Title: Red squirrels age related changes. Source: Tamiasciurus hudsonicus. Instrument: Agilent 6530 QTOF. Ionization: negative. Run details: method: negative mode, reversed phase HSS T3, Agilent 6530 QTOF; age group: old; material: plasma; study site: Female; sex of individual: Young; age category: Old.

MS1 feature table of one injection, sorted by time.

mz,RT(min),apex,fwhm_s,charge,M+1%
362.946,25.33,3.4e3,14,1,35
376.926,25.33,1.5e3,13,-,-
864.604,25.33,1.3e3,3,-,-
804.575,25.33,2.5e3,4,1,42
882.590,25.35,3.0e3,5,-,-
136.893,25.35,2.1e3,10,-,-
883.571,25.35,1.9e3,4,1,47
102.949,25.35,1.8e3,3,-,-
930.552,25.35,1.3e3,8,-,-
153.869,25.37,2.5e3,6,-,-
784.506,25.37,2.3e3,4,1,47
826.476,25.37,2.0e3,4,1,68
936.595,25.37,1.6e3,5,-,-
164.923,25.37,1.5e3,13,-,-
155.865,25.37,1.3e3,6,-,-
842.539,25.38,3.5e3,5,1,46
860.557,25.38,1.6e3,5,-,-
868.608,25.38,6.8e3,5,1,56
381.373,25.38,2.2e3,5,1,36
102.945,25.39,1.7e3,5,-,-
892.605,25.39,1.3e3,5,1,49
790.597,25.40,6.3e3,5,1,50
780.563,25.41,1.6e3,6,1,58
889.580,25.41,1.3e3,7,1,68
675.476,25.42,1.3e3,6,-,-
685.506,25.42,1.3e3,4,1,59
883.556,25.42,1.3e3,3,-,-
871.611,25.43,4.4e3,6,1,56
159.947,25.43,2.0e3,21,-,-
834.574,25.43,2.2e3,5,1,50
870.589,25.43,2.2e3,6,-,-
912.592,25.44,2.9e3,5,1,64
948.595,25.45,3.1e3,5,1,48
860.550,25.45,2.0e3,8,-,-
180.971,25.45,1.3e3,7,-,-
838.597,25.46,6.8e3,5,1,51
626.528,25.46,3.8e3,5,1,42
756.555,25.46,2.4e3,5,1,51
147.927,25.46,1.7e3,8,-,-
702.545,25.46,1.7e3,6,1,50
115.955,25.46,1.6e3,109,-,-
828.577,25.46,1.4e3,10,-,-
906.586,25.46,1.3e3,8,1,58
792.557,25.47,7.0e3,5,1,62
859.580,25.47,3.5e3,8,-,-
627.528,25.47,1.6e3,4,-,-
651.477,25.48,7.6e3,5,1,40
738.538,25.48,1.5e3,4,1,55
661.505,25.49,5.5e3,6,1,50
818.533,25.49,5.5e3,6,-,-
986.561,25.50,1.4e3,11,1,53
914.569,25.51,2.5e3,12,1,49
850.471,25.51,1.8e3,4,1,58
886.545,25.51,1.7e3,10,-,-
819.540,25.52,3.1e3,5,1,38
868.608,25.53,7.7e3,5,1,56
942.555,25.53,2.9e3,10,1,76
992.580,25.53,2.6e3,12,1,65
864.609,25.53,2.3e3,5,1,50
307.195,25.53,2.0e3,33,-,-
860.559,25.53,2.0e3,4,-,-
936.591,25.53,1.9e3,5,1,53
624.557,25.53,1.7e3,5,-,-
874.579,25.55,2.9e3,5,1,47
814.597,25.55,2.7e3,6,1,50
796.567,25.55,2.3e3,5,1,46
860.541,25.58,1.8e3,20,-,-
826.473,25.58,1.3e3,5,1,71
794.533,25.58,5.5e3,5,1,52
862.534,25.58,2.3e3,6,1,48
836.594,25.58,2.1e3,4,-,-
784.507,25.58,1.8e3,5,1,43
740.535,25.59,1.6e3,6,-,-
756.557,25.60,1.2e3,6,1,57
912.592,25.61,7.2e3,6,1,50
834.576,25.61,4.8e3,6,1,57
902.565,25.61,2.4e3,6,1,53
930.543,25.61,2.1e3,7,1,60
980.580,25.62,2.4e3,6,1,63
376.928,25.62,1.4e3,8,1,34
207.836,25.63,1.5e3,7,-,-
173.958,25.63,4.3e3,8,-,-
164.919,25.63,1.7e3,15,-,-
205.841,25.64,1.6e3,6,-,-
597.303,25.64,1.3e3,25,-,-
201.887,25.64,1.2e3,5,-,-
976.580,25.65,1.5e3,5,1,54
908.601,25.66,3.8e3,5,1,58
102.943,25.66,2.2e3,5,-,-
710.504,25.66,2.0e3,5,1,54
898.579,25.66,1.9e3,5,-,-
614.528,25.67,6.1e3,5,1,44
651.476,25.67,5.1e3,6,-,-
624.558,25.68,5.6e3,5,1,45
888.552,25.68,2.4e3,8,1,48
661.505,25.68,2.4e3,6,1,49
653.479,25.68,2.1e3,7,1,48
810.520,25.68,1.8e3,4,1,46
820.550,25.69,6.5e3,5,1,54
487.305,25.69,1.2e3,39,1,35
829.642,25.71,3.3e3,6,-,-
890.566,25.71,2.8e3,12,1,53
969.583,25.72,1.9e3,10,-,-
852.490,25.72,1.7e3,6,1,67
147.927,25.73,1.7e3,7,-,-
918.553,25.73,3.3e3,8,1,58
990.753,25.73,1.4e3,9,1,96
808.581,25.73,1.2e3,9,-,-
968.580,25.74,3.0e3,12,-,-
962.565,25.74,1.4e3,9,-,-
132.869,25.74,1.4e3,53,-,-
812.534,25.74,1.3e3,9,1,65
884.604,25.76,3.8e3,9,-,-
885.583,25.76,2.7e3,8,-,-
828.490,25.76,2.4e3,4,1,71
882.621,25.77,5.5e3,7,1,55
844.629,25.77,1.6e3,6,-,-
794.570,25.77,1.4e3,6,-,-
415.226,25.78,3.0e3,38,-,-
950.603,25.78,1.3e3,5,1,51
864.536,25.79,2.6e3,5,1,48
786.519,25.79,2.1e3,6,1,44
102.944,25.81,2.0e3,6,-,-
923.647,25.83,3.6e3,6,1,57
845.632,25.83,3.2e3,6,-,-
941.602,25.83,1.2e3,6,-,-
846.623,25.83,2.2e3,4,-,-
913.615,25.83,1.4e3,6,1,59
830.592,25.84,2.0e3,19,-,-
991.634,25.84,1.4e3,6,1,74
885.574,25.85,1.6e3,4,-,-
192.928,25.86,1.9e3,106,-,-
864.605,25.87,1.8e3,5,-,-
184.910,25.87,1.4e3,12,-,-
778.575,25.88,4.3e3,5,1,56
830.598,25.88,2.3e3,11,-,-
820.587,25.88,1.6e3,4,-,-
677.493,25.88,1.2e3,9,-,-
846.585,25.89,1.5e3,4,-,-
307.198,25.89,1.3e3,6,-,-
888.569,25.90,1.4e3,9,-,-
339.200,25.91,5.5e3,61,-,-
159.946,25.91,2.0e3,34,-,-
756.544,25.91,1.4e3,4,-,-
477.305,25.91,1.2e3,17,1,36
395.390,25.92,7.2e3,5,1,30
776.561,25.92,3.2e3,6,1,65
568.346,25.92,2.5e3,5,1,44
817.641,25.93,4.9e3,7,1,52
885.599,25.93,2.0e3,5,1,63
820.571,25.93,1.4e3,3,1,60
431.365,25.93,1.3e3,5,-,-
102.941,25.93,3.0e3,14,-,-
627.476,25.95,2.3e3,5,-,-
820.558,25.97,1.8e3,3,1,54
752.561,25.98,6.0e3,6,1,48
203.972,25.98,2.3e3,68,-,-
870.624,25.98,2.0e3,15,1,58
348.952,25.98,1.8e3,18,-,-
888.559,25.98,1.3e3,7,-,-
686.586,25.99,1.7e3,5,1,57
850.596,26.00,2.5e3,6,-,-
782.561,26.00,1.5e3,6,1,54
928.609,26.00,1.5e3,8,-,-
340.203,26.00,1.5e3,49,-,-
207.923,26.01,2.8e3,32,-,-
882.624,26.02,6.4e3,6,1,57
195.812,26.02,1.4e3,15,-,-
872.596,26.03,1.7e3,5,1,52
950.610,26.03,2.0e3,7,1,56
138.894,26.03,1.7e3,15,-,-
226.978,26.03,1.5e3,129,-,-
428.184,26.03,1.2e3,13,-,-
197.808,26.04,1.8e3,17,-,-
201.888,26.04,1.6e3,30,-,-
794.564,26.04,1.3e3,7,1,64
182.902,26.04,1.3e3,13,-,-
885.565,26.05,1.3e3,5,-,-
690.581,26.06,2.8e3,7,1,45
786.556,26.06,2.5e3,6,1,56
352.918,26.06,1.6e3,33,-,-
843.656,26.07,2.6e3,7,1,56
195.811,26.07,1.5e3,8,-,-
700.609,26.07,1.4e3,5,1,50
205.840,26.08,2.7e3,31,-,-
846.619,26.08,2.0e3,5,-,-
984.572,26.09,1.6e3,7,1,70
861.599,26.09,1.6e3,5,-,-
164.920,26.09,1.5e3,6,-,-
851.607,26.09,1.4e3,5,-,-
994.597,26.10,3.5e3,13,1,56
916.581,26.10,3.2e3,13,1,55
984.565,26.10,2.0e3,12,1,57
162.839,26.10,1.3e3,23,-,-
848.595,26.11,6.0e3,13,1,51
207.836,26.11,2.6e3,120,-,-
944.569,26.11,2.3e3,14,1,62
660.571,26.12,5.3e3,6,1,47
770.570,26.12,1.7e3,14,1,55
428.190,26.12,1.2e3,8,-,-
